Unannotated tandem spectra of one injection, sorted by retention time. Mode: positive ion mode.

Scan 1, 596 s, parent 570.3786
{"ms2": [[123.0413, 14], [136.0618, 17], [158.0579, 30], [159.0674, 205], [160.0704, 30], [172.0757, 29], [175.0610, 213], [176.0677, 18], [177.0888, 14], [185.0808, 15], [188.0709, 21], [189.0769, 23], [200.1037, 16], [203.0939, 35], [217.0719, 17], [217.1123, 41], [230.0813, 17], [242.1535, 131], [243.1570, 14], [244.1673, 20], [248.1276, 29], [258.1456, 38], [259.1545, 52], [260.1628, 999], [261.1664, 163], [262.1692, 18], [268.1669, 18], [272.2009, 17], [288.1945, 38], [317.2458, 14], [321.2798, 15], [370.2336, 14], [425.2932, 48], [426.2940, 17], [568.4301, 28], [568.5814, 43]]}

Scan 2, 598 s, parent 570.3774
{"ms2": [[136.0617, 24], [158.0678, 35], [159.0674, 282], [160.0680, 31], [172.0748, 37], [175.0617, 298], [176.0642, 44], [186.0914, 22], [188.0689, 92], [189.0770, 17], [203.0951, 49], [217.0741, 32], [217.1083, 53], [230.0826, 40], [240.1379, 19], [241.1059, 12], [242.1540, 210], [243.1549, 27], [244.1698, 15], [258.1476, 40], [259.1564, 40], [260.1629, 999], [261.1674, 207], [262.1680, 16], [264.2668, 14], [268.1694, 30], [278.1275, 17], [287.1826, 21], [288.1963, 32], [289.1983, 12], [314.1710, 16], [315.1754, 12], [329.1669, 13], [425.2946, 38], [568.4301, 26], [568.5831, 25]]}

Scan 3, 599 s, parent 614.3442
{"ms2": [[284.0916, 26], [288.1933, 21], [312.1216, 907], [313.1246, 172], [314.1289, 21], [319.2241, 23], [334.1036, 999], [335.1073, 183], [335.2202, 19], [336.1090, 27], [529.8926, 11], [612.4271, 13], [614.3439, 171]]}

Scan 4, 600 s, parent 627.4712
{"ms2": [[102.0557, 71], [154.1192, 16], [168.1426, 12], [196.1319, 27], [200.1630, 13], [233.1879, 121], [234.1937, 20], [242.1572, 12], [258.1721, 17], [268.1932, 23], [286.2006, 83], [288.1974, 18], [308.2572, 999], [309.2599, 204], [310.2646, 19], [312.1262, 22], [335.2468, 19], [350.0767, 34], [352.3235, 25], [366.1967, 16], [377.2797, 370], [378.2822, 84], [396.3450, 12], [408.3478, 24], [426.3580, 70], [427.3688, 16], [515.3452, 27], [516.3586, 12], [525.8954, 82], [526.9028, 25], [527.8909, 25], [528.8971, 14], [543.9016, 46], [544.9088, 24], [625.4476, 16], [627.4734, 295]]}

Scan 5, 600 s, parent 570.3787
{"ms2": [[114.0532, 39], [131.0862, 33], [136.0590, 37], [159.0673, 389], [172.0746, 108], [175.0611, 389], [176.0671, 79], [186.0911, 62], [188.0693, 82], [200.1061, 39], [203.0940, 46], [242.1532, 190], [243.1574, 58], [244.1667, 65], [258.1454, 75], [259.1552, 104], [260.1629, 999], [261.1651, 176], [268.1703, 78], [269.1741, 47], [270.1839, 46], [274.1431, 43], [278.1304, 72], [279.1895, 43], [286.1784, 69], [287.1813, 51], [288.1945, 161], [313.1735, 38], [317.2058, 81], [317.2423, 34], [426.2969, 32], [468.3086, 42], [528.3452, 50], [568.4401, 70], [568.5837, 32], [570.3812, 36]]}

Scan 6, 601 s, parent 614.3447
{"ms2": [[240.1009, 11], [284.0919, 35], [288.1956, 12], [312.1220, 983], [313.1253, 194], [314.1282, 27], [319.2253, 32], [333.2035, 13], [334.1042, 999], [335.1073, 191], [335.2224, 15], [336.1104, 25], [612.4299, 16], [614.3455, 201]]}

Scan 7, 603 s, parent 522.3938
{"ms2": [[159.0690, 50], [172.0760, 25], [240.1583, 52], [242.1527, 999], [243.1573, 156], [244.1586, 17], [260.1631, 54], [261.1663, 13], [268.1695, 11], [282.1858, 15], [286.2011, 21], [326.3067, 14], [354.3388, 12], [520.2674, 14], [520.4068, 38], [522.3941, 102]]}

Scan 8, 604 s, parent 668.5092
{"ms2": [[85.1023, 9], [86.0604, 11], [109.1024, 8], [152.1057, 10], [154.1248, 15], [172.1325, 30], [176.1413, 10], [184.1316, 30], [186.1460, 20], [194.1540, 32], [204.1389, 21], [210.1476, 25], [222.1476, 134], [223.1327, 15], [223.1523, 19], [224.1650, 13], [240.1582, 598], [241.1631, 46], [242.1771, 18], [258.1697, 137], [259.1716, 29], [311.2964, 9], [325.2718, 13], [332.1601, 8], [412.2691, 41], [430.2848, 15], [431.2843, 11], [478.3884, 10], [480.4072, 10], [496.3983, 503], [497.4024, 184], [498.4077, 28], [589.4243, 9], [666.4680, 10], [666.5587, 9], [668.5092, 999]]}

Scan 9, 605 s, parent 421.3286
{"ms2": [[96.0783, 18], [97.0983, 21], [100.0458, 24], [121.1037, 26], [123.0485, 19], [136.0811, 20], [137.0579, 20], [139.0725, 21], [150.0894, 25], [163.0731, 18], [168.1023, 178], [175.1496, 22], [179.1034, 25], [186.1126, 113], [208.1028, 26], [233.0815, 19], [267.1212, 21], [277.1352, 18], [288.2331, 21], [297.1341, 18], [301.1424, 19], [321.1754, 31], [343.2715, 20], [362.2617, 18], [363.2368, 25], [403.2099, 19], [419.2927, 31], [421.3286, 999]]}

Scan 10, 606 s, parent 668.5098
{"ms2": [[82.0677, 13], [109.1017, 28], [117.0730, 15], [132.0653, 17], [139.1105, 18], [154.1230, 22], [155.1092, 24], [159.1166, 14], [172.1308, 44], [176.1439, 16], [184.1316, 63], [186.1482, 19], [194.1554, 30], [204.1388, 16], [210.1515, 19], [222.1477, 237], [223.1503, 40], [226.1792, 14], [239.2379, 31], [240.1585, 688], [241.1620, 111], [242.1711, 20], [258.1690, 185], [259.1721, 21], [260.1643, 21], [370.2961, 12], [412.2688, 41], [413.2709, 28], [414.2733, 15], [430.2823, 20], [480.4003, 15], [496.3981, 634], [497.4041, 175], [498.4079, 33], [666.5130, 16], [668.5090, 999]]}

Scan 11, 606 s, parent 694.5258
{"ms2": [[70.0663, 8], [98.0611, 8], [109.1018, 10], [121.1014, 7], [124.0764, 9], [139.1119, 8], [149.1332, 8], [154.1229, 16], [166.1224, 13], [168.1397, 8], [172.1326, 24], [177.1253, 12], [184.1321, 36], [186.1484, 22], [194.1515, 25], [204.1391, 13], [210.1482, 14], [212.1659, 12], [222.1478, 145], [223.1516, 23], [240.1586, 587], [241.1637, 87], [258.1695, 116], [259.1732, 30], [260.1632, 8], [265.2505, 9], [350.3049, 8], [351.2923, 8], [412.2682, 50], [413.2715, 15], [430.2820, 22], [504.4070, 10], [522.4155, 536], [523.4180, 162], [524.4211, 38], [694.5244, 999]]}

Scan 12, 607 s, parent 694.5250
{"ms2": [[95.0862, 10], [107.0878, 8], [109.1006, 12], [112.0385, 11], [149.1330, 9], [154.1219, 20], [155.1049, 8], [166.1214, 9], [172.1317, 35], [176.1460, 9], [184.1333, 51], [186.1481, 21], [187.1101, 11], [194.1525, 28], [204.1386, 24], [210.1468, 32], [222.1482, 203], [223.1312, 8], [223.1510, 36], [228.1603, 8], [240.1584, 681], [241.1624, 102], [242.1727, 15], [258.1692, 162], [259.1721, 29], [351.2877, 11], [403.2430, 9], [412.2694, 34], [413.2734, 17], [430.2783, 21], [522.4154, 472], [523.4195, 157], [524.4230, 30], [692.3690, 11], [692.4736, 11], [694.5250, 999]]}

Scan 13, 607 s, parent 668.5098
{"ms2": [[123.1178, 16], [153.1260, 14], [166.1201, 16], [168.1385, 17], [172.1299, 22], [186.1507, 32], [187.1118, 18], [194.1541, 33], [210.1492, 63], [211.0889, 18], [222.1487, 138], [239.2396, 18], [240.1588, 621], [241.1614, 72], [242.1667, 25], [258.1691, 215], [259.1738, 17], [347.2392, 15], [353.2255, 20], [412.2714, 68], [413.2708, 20], [430.2758, 16], [431.2805, 20], [477.3266, 16], [478.3234, 25], [480.4079, 16], [495.3304, 18], [496.3361, 18], [496.3988, 534], [497.4036, 182], [498.4026, 32], [506.3430, 19], [525.3674, 15], [589.4297, 29], [666.4662, 144], [668.5092, 999]]}

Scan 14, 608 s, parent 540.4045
{"ms2": [[158.0602, 17], [159.0728, 19], [172.0741, 16], [175.0617, 29], [181.0827, 16], [185.0824, 14], [244.1686, 87], [245.1742, 18], [254.2887, 18], [258.1478, 999], [259.1508, 233], [260.1640, 324], [261.1669, 81], [264.2667, 64], [265.2748, 14], [266.2935, 16], [268.1722, 15], [270.1830, 19], [274.1452, 20], [276.1578, 208], [277.1639, 53], [282.2833, 25], [284.1636, 14], [286.1801, 83], [287.1810, 14], [288.1937, 28], [300.1766, 17], [494.4009, 52], [497.2792, 59], [498.2885, 21], [506.4000, 22], [507.4032, 26], [508.4122, 24], [522.3907, 30], [538.4222, 166], [540.4051, 188]]}

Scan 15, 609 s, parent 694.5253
{"ms2": [[70.0644, 11], [93.0691, 14], [95.0864, 12], [121.1028, 12], [139.1130, 11], [154.1224, 33], [166.1226, 9], [172.1333, 30], [184.1327, 62], [185.1360, 10], [186.1461, 12], [192.1373, 9], [194.1529, 46], [204.1387, 18], [205.1400, 13], [210.1488, 27], [222.1483, 212], [223.1510, 32], [224.1586, 11], [240.1585, 695], [241.1625, 76], [242.1678, 19], [258.1694, 148], [259.1719, 28], [350.3082, 9], [351.2916, 11], [412.2698, 63], [413.2750, 27], [430.2795, 28], [504.4055, 11], [522.4157, 465], [523.4185, 179], [524.4266, 28], [692.3705, 9], [692.4648, 12], [694.5248, 999]]}

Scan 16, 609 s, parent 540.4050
{"ms2": [[159.0677, 18], [174.0565, 23], [175.0630, 27], [188.0727, 21], [240.1626, 21], [244.1700, 150], [245.1720, 42], [256.1346, 21], [258.1483, 999], [259.1513, 195], [260.1633, 737], [261.1680, 113], [264.2661, 83], [265.2725, 37], [270.1876, 21], [274.1437, 21], [276.1588, 186], [277.1646, 20], [280.1303, 22], [282.2805, 39], [284.1920, 17], [286.1799, 158], [287.1841, 49], [288.1944, 124], [302.2043, 18], [304.1909, 32], [305.1919, 21], [369.2648, 18], [442.2230, 18], [497.2792, 138], [498.2826, 90], [506.4002, 54], [522.5278, 26], [538.3679, 20], [538.4199, 309], [540.4083, 172]]}

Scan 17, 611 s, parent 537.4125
{"ms2": [[159.0673, 47], [172.0745, 37], [184.0750, 34], [244.1689, 181], [251.0483, 58], [255.1574, 42], [256.1360, 73], [258.1487, 909], [259.1509, 115], [260.1630, 655], [261.1674, 77], [264.2682, 143], [270.1896, 32], [274.1428, 70], [274.1800, 44], [276.1600, 267], [281.2951, 41], [282.2780, 137], [283.2838, 40], [284.1656, 30], [286.1797, 75], [288.1961, 65], [300.3099, 32], [307.1086, 109], [308.1172, 29], [363.1729, 129], [364.1756, 76], [419.2347, 70], [420.2449, 33], [441.2190, 73], [494.4054, 32], [497.2806, 398], [498.2829, 86], [506.3995, 88], [535.3925, 68], [537.4131, 999]]}

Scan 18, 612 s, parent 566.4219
{"ms2": [[158.0598, 12], [184.0769, 14], [198.0935, 12], [202.0824, 13], [260.1665, 45], [266.1590, 11], [268.1683, 21], [270.1863, 13], [272.2020, 14], [282.1471, 10], [282.2758, 19], [284.1641, 61], [286.1795, 999], [287.1828, 209], [288.1954, 184], [289.1993, 29], [302.1740, 15], [304.1907, 150], [305.1940, 43], [564.4427, 52], [566.4221, 148]]}

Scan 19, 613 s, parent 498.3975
{"ms2": [[86.0614, 14], [101.0712, 12], [135.0782, 10], [154.1190, 11], [159.0670, 30], [172.0749, 19], [184.0751, 15], [198.1488, 11], [200.1420, 10], [240.1373, 29], [240.1592, 12], [241.1606, 14], [242.1535, 999], [243.1567, 162], [260.1655, 49], [261.1700, 25], [268.1642, 34], [272.1866, 30], [312.2880, 27], [441.2170, 20], [496.4200, 25], [496.4537, 15], [498.3968, 126]]}

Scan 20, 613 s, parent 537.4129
{"ms2": [[107.0859, 25], [159.0685, 29], [188.0694, 38], [242.1538, 26], [244.1680, 269], [245.1736, 37], [251.0472, 41], [255.1608, 27], [256.1314, 79], [256.1687, 34], [258.1483, 999], [259.1526, 89], [260.1640, 691], [261.1677, 74], [264.2682, 104], [270.1860, 35], [274.1429, 26], [274.1803, 45], [276.1593, 97], [277.1624, 27], [282.2781, 142], [283.2809, 59], [286.1822, 24], [288.1985, 27], [299.3043, 45], [307.1101, 51], [363.1707, 83], [364.1732, 77], [419.2349, 79], [441.2197, 47], [457.3522, 25], [497.2780, 249], [498.2825, 63], [506.4028, 58], [535.4015, 84], [537.4116, 606]]}

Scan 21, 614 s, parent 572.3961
{"ms2": [[158.0619, 10], [159.0670, 187], [160.0712, 18], [172.0758, 27], [174.0548, 13], [175.0618, 183], [176.0657, 13], [188.0696, 19], [189.0763, 20], [203.0927, 12], [217.0720, 23], [217.1109, 16], [230.0793, 14], [242.1546, 118], [243.1562, 18], [259.1554, 20], [260.1637, 999], [261.1671, 173], [262.1697, 18], [268.1693, 83], [269.1722, 29], [284.1653, 15], [288.1938, 10], [414.2627, 15]]}

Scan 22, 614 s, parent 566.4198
{"ms2": [[98.0613, 21], [144.0662, 19], [159.0692, 35], [160.0720, 15], [163.1100, 15], [184.0757, 46], [202.0873, 15], [258.1493, 48], [258.1722, 16], [260.1638, 647], [261.1730, 23], [268.1724, 20], [269.1740, 18], [270.1832, 15], [271.1876, 15], [272.2007, 31], [276.1687, 15], [282.1466, 21], [282.2807, 37], [284.1636, 157], [285.1671, 38], [286.1793, 999], [287.1836, 139], [288.1948, 405], [289.1962, 67], [304.1912, 213], [305.1953, 34], [310.3136, 39], [327.3329, 19], [518.3978, 15], [529.8970, 19], [532.4125, 21], [533.4193, 20], [564.4410, 104], [564.6102, 20], [566.4167, 113]]}

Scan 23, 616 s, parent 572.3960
{"ms2": [[158.0597, 12], [159.0682, 144], [160.0710, 15], [162.0567, 20], [172.0764, 28], [175.0615, 158], [186.0902, 12], [188.0696, 23], [203.0938, 17], [217.0739, 13], [217.1091, 23], [242.1537, 71], [243.1564, 22], [259.1562, 16], [260.1637, 999], [261.1674, 196], [262.1709, 23], [268.1702, 65], [269.1737, 10], [284.1648, 11], [288.1958, 18], [292.1704, 11], [319.2274, 10], [414.2674, 11], [570.4007, 16], [570.4406, 14]]}

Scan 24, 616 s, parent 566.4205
{"ms2": [[136.0607, 19], [140.0729, 13], [158.0586, 16], [159.0711, 14], [160.0771, 14], [185.0809, 35], [198.0881, 17], [199.0968, 16], [202.0864, 15], [243.1577, 16], [258.1507, 16], [260.1631, 328], [261.1680, 23], [264.2710, 19], [266.1481, 12], [270.1818, 32], [272.1995, 13], [282.2773, 14], [284.1653, 78], [285.1668, 15], [286.1798, 999], [287.1821, 183], [288.1958, 340], [289.1998, 68], [304.1893, 206], [305.1937, 52], [310.3119, 53], [312.1987, 19], [349.2392, 13], [377.2646, 13], [381.2671, 13], [532.4162, 24], [550.4261, 19], [564.4408, 101], [564.6058, 15], [566.4199, 247]]}

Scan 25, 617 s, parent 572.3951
{"ms2": [[159.0672, 148], [160.0712, 24], [172.0765, 27], [175.0618, 116], [176.0647, 25], [189.0764, 15], [217.0728, 15], [217.1096, 24], [230.0814, 17], [242.1536, 105], [243.1550, 18], [259.1600, 12], [260.1633, 999], [261.1674, 191], [262.1713, 14], [268.1677, 11], [288.1945, 11], [291.1913, 14], [414.2639, 12], [570.3982, 10], [570.4411, 15]]}

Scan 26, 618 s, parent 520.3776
{"ms2": [[159.0687, 14], [161.1025, 12], [162.0518, 12], [183.0698, 16], [232.1317, 10], [238.1227, 11], [240.1380, 76], [240.1583, 33], [241.1398, 18], [242.1529, 775], [258.1491, 16], [260.1636, 999], [261.1671, 183], [262.1691, 15], [266.1559, 25], [268.1685, 229], [269.1721, 49], [270.1883, 10], [286.1786, 12], [307.1084, 20], [308.1138, 15], [364.1759, 27], [504.4219, 16], [520.3814, 20]]}

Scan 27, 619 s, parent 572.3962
{"ms2": [[159.0681, 183], [162.0524, 11], [172.0743, 24], [175.0620, 130], [176.0648, 16], [186.0914, 20], [188.0706, 16], [189.0792, 21], [200.1068, 11], [217.0751, 14], [217.1092, 18], [231.0875, 12], [242.1529, 87], [243.1582, 19], [258.1511, 12], [259.1549, 21], [260.1637, 999], [261.1667, 138], [262.1728, 23], [268.1689, 18], [288.1956, 22], [291.1927, 26], [414.2663, 14], [570.4448, 37], [572.3975, 19]]}

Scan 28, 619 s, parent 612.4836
{"ms2": [[97.1021, 45], [126.0909, 33], [154.1231, 38], [155.1058, 68], [166.1216, 58], [168.1404, 34], [184.1322, 61], [186.1473, 72], [198.1461, 197], [200.1641, 48], [222.1507, 56], [224.1659, 57], [240.1589, 93], [254.1752, 44], [255.1766, 34], [258.1707, 35], [272.1845, 628], [273.1882, 86], [300.0847, 34], [300.9091, 59], [304.1936, 81], [312.1211, 403], [323.2174, 46], [328.1181, 34], [334.1049, 590], [340.3168, 51], [352.3205, 195], [354.3345, 49], [378.3389, 69], [390.3322, 53], [408.3483, 75], [426.3580, 446], [427.3604, 138], [428.3642, 35], [529.8907, 103], [612.4833, 999]]}

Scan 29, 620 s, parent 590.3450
{"ms2": [[109.1014, 14], [122.0813, 21], [167.1163, 11], [175.0627, 27], [188.0670, 13], [210.0780, 16], [215.1798, 12], [223.1323, 10], [240.1030, 15], [260.1629, 40], [260.2065, 10], [261.1651, 14], [264.2698, 20], [284.0923, 37], [285.1717, 13], [286.1800, 27], [287.1862, 10], [288.1942, 23], [300.9079, 24], [310.1080, 12], [310.3116, 28], [312.1221, 999], [312.1936, 17], [313.1269, 170], [314.1302, 20], [327.3410, 10], [334.1048, 771], [335.1083, 149], [336.1141, 26], [529.8886, 24], [553.3080, 15], [588.3828, 11], [588.4362, 20], [590.3516, 132]]}

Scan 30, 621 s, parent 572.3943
{"ms2": [[159.0670, 181], [160.0716, 27], [162.0568, 13], [172.0753, 24], [175.0626, 174], [176.0640, 35], [186.0929, 11], [188.0698, 26], [189.0789, 19], [217.0750, 34], [217.1123, 27], [230.0807, 26], [242.1524, 124], [243.1593, 22], [258.1468, 12], [260.1634, 999], [261.1672, 190], [262.1722, 26], [270.1860, 34], [284.1588, 18], [288.1974, 31], [291.1954, 22], [323.2940, 25], [414.2625, 22], [415.2718, 20], [570.4427, 36], [572.3887, 11]]}

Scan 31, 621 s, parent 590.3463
{"ms2": [[107.0844, 16], [128.0687, 17], [148.1133, 17], [175.0636, 82], [188.1026, 15], [258.1514, 17], [260.1648, 73], [261.1661, 18], [264.2694, 50], [274.1839, 17], [284.0906, 41], [285.1754, 30], [286.1817, 49], [287.1871, 46], [288.1939, 44], [296.2005, 14], [300.9075, 14], [306.0755, 17], [310.3112, 22], [312.1221, 999], [312.1712, 14], [312.1971, 13], [313.1255, 149], [314.1290, 13], [323.2947, 27], [324.2960, 16], [334.1053, 655], [335.1087, 139], [342.2072, 27], [343.9294, 14], [406.1781, 13], [528.4080, 33], [529.8888, 31], [588.4375, 21], [588.4650, 34], [590.3469, 88]]}

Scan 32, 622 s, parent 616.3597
{"ms2": [[195.0984, 12], [284.0929, 22], [306.0732, 12], [312.1220, 942], [313.1263, 169], [314.1292, 21], [334.1043, 999], [335.1084, 204], [336.1073, 29], [362.3406, 36], [600.4833, 11], [601.4854, 15], [614.5834, 10], [616.3621, 100]]}

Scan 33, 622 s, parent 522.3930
{"ms2": [[159.0672, 20], [172.0754, 31], [183.0686, 60], [184.0752, 62], [197.0861, 25], [211.0960, 13], [240.1372, 999], [241.1417, 175], [242.1533, 214], [243.1591, 39], [258.1483, 159], [259.1515, 29], [260.1637, 310], [261.1661, 44], [268.1694, 75], [270.1844, 19], [284.1668, 13], [294.1871, 10], [504.4192, 11], [505.4258, 14], [506.4345, 22], [520.2636, 14], [520.4154, 23]]}

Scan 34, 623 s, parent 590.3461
{"ms2": [[175.0623, 49], [176.0657, 12], [188.0713, 30], [210.0844, 12], [212.0685, 11], [240.0983, 11], [252.2677, 10], [258.1474, 11], [260.1638, 79], [261.1682, 18], [264.2680, 40], [266.0813, 11], [284.0900, 50], [286.1861, 14], [287.1879, 11], [288.1931, 13], [300.9121, 13], [310.3098, 32], [312.1225, 999], [312.1947, 87], [313.1260, 196], [314.1317, 38], [314.2135, 14], [323.2985, 12], [327.3413, 12], [332.2234, 14], [334.1051, 150], [335.1070, 31], [394.2048, 12], [529.8940, 10], [548.3312, 35], [576.5697, 15], [588.3909, 27], [588.4315, 15], [588.5149, 13], [590.3453, 209]]}

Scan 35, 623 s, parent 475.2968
{"ms2": [[58.0730, 36], [91.0563, 34], [107.0861, 36], [117.0702, 34], [120.0804, 257], [121.0797, 36], [121.1022, 39], [133.0858, 35], [149.0669, 43], [166.0635, 36], [166.0854, 312], [167.0907, 90], [208.1284, 61], [209.1406, 32], [231.0766, 36], [236.0911, 31], [251.0467, 727], [252.0499, 166], [265.1387, 34], [296.9130, 57], [307.1095, 999], [308.1135, 177], [314.9211, 34], [332.2311, 34], [347.1530, 31], [356.9359, 60], [363.1415, 69], [363.1718, 912], [364.1749, 319], [365.1740, 65], [366.3881, 34], [398.9571, 44], [417.3463, 31], [419.2309, 124], [443.1872, 31], [459.2992, 36]]}

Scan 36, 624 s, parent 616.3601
{"ms2": [[240.1016, 17], [284.0901, 34], [312.1217, 999], [313.1243, 169], [314.1263, 21], [334.1046, 210], [335.1078, 36], [616.3597, 192]]}

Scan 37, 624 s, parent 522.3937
{"ms2": [[107.0850, 17], [109.1042, 12], [122.0863, 12], [132.0723, 11], [159.0647, 22], [175.0608, 14], [183.0664, 75], [184.0756, 37], [186.1469, 14], [197.0867, 23], [198.0887, 23], [240.1366, 999], [241.1404, 228], [242.1525, 523], [243.1575, 49], [258.1482, 379], [259.1530, 81], [260.1631, 325], [261.1688, 47], [268.1669, 62], [269.1702, 14], [270.1848, 27], [284.1632, 35], [296.2002, 24], [504.4211, 15], [505.4287, 20], [506.4367, 57], [507.4420, 11], [520.2590, 31], [520.3582, 21], [520.4129, 38]]}

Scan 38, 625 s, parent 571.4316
{"ms2": [[82.0750, 52], [127.1474, 53], [132.0905, 54], [137.1392, 52], [159.0672, 126], [171.1390, 49], [172.0771, 75], [175.0647, 58], [185.0906, 88], [197.0794, 63], [212.1125, 48], [230.1777, 50], [240.1590, 69], [258.1467, 111], [258.1691, 198], [259.1748, 77], [260.1642, 596], [261.1683, 71], [268.1643, 48], [270.1873, 280], [286.1786, 51], [288.1949, 301], [289.1977, 185], [291.1918, 131], [305.1898, 64], [317.2077, 61], [383.3286, 477], [384.3327, 82], [397.3842, 80], [523.3295, 234], [524.3278, 103], [569.2443, 56], [569.3918, 90], [569.4363, 162], [569.5823, 88], [571.4343, 999]]}

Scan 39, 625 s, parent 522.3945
{"ms2": [[69.0710, 18], [159.0667, 21], [170.0797, 11], [172.0723, 13], [183.0665, 55], [184.0745, 74], [192.1375, 13], [196.0751, 10], [197.0826, 33], [198.0893, 22], [240.1370, 999], [240.1843, 12], [241.1406, 157], [242.1526, 323], [243.1564, 63], [258.1478, 195], [259.1523, 13], [260.1632, 258], [261.1683, 17], [266.1537, 12], [268.1678, 148], [269.1715, 25], [270.1796, 18], [505.4171, 13], [506.4366, 30], [520.2635, 22], [520.3775, 11], [520.4156, 33]]}

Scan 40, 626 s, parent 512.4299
{"ms2": [[81.0701, 62], [128.0739, 63], [140.1342, 78], [146.0588, 94], [146.0792, 88], [166.1263, 132], [186.1485, 260], [198.1477, 274], [212.1603, 62], [222.1483, 68], [228.1939, 141], [240.1587, 164], [240.2728, 115], [244.1680, 100], [252.2649, 130], [254.2819, 151], [258.1500, 574], [259.1532, 69], [260.1636, 82], [272.1851, 999], [273.1859, 298], [274.1406, 66], [286.1984, 139], [296.2930, 89], [310.3105, 72], [313.2937, 97], [326.3034, 999], [327.3087, 461], [327.9148, 63], [340.2732, 66], [340.3123, 66], [363.1702, 104], [389.1966, 71], [510.3534, 68], [510.4720, 75], [512.4274, 713]]}

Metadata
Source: Pseudomonas aeruginosa
Instrument: impact
Setting: static 24-well plate, 37 C
Medium: Soothill artificial sputum medium
Porcine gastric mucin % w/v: 0.5
Strain: PAO1
Time: 72 h
Project: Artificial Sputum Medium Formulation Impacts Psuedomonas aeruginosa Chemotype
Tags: artificial sputum medium, ASM, Biofilm
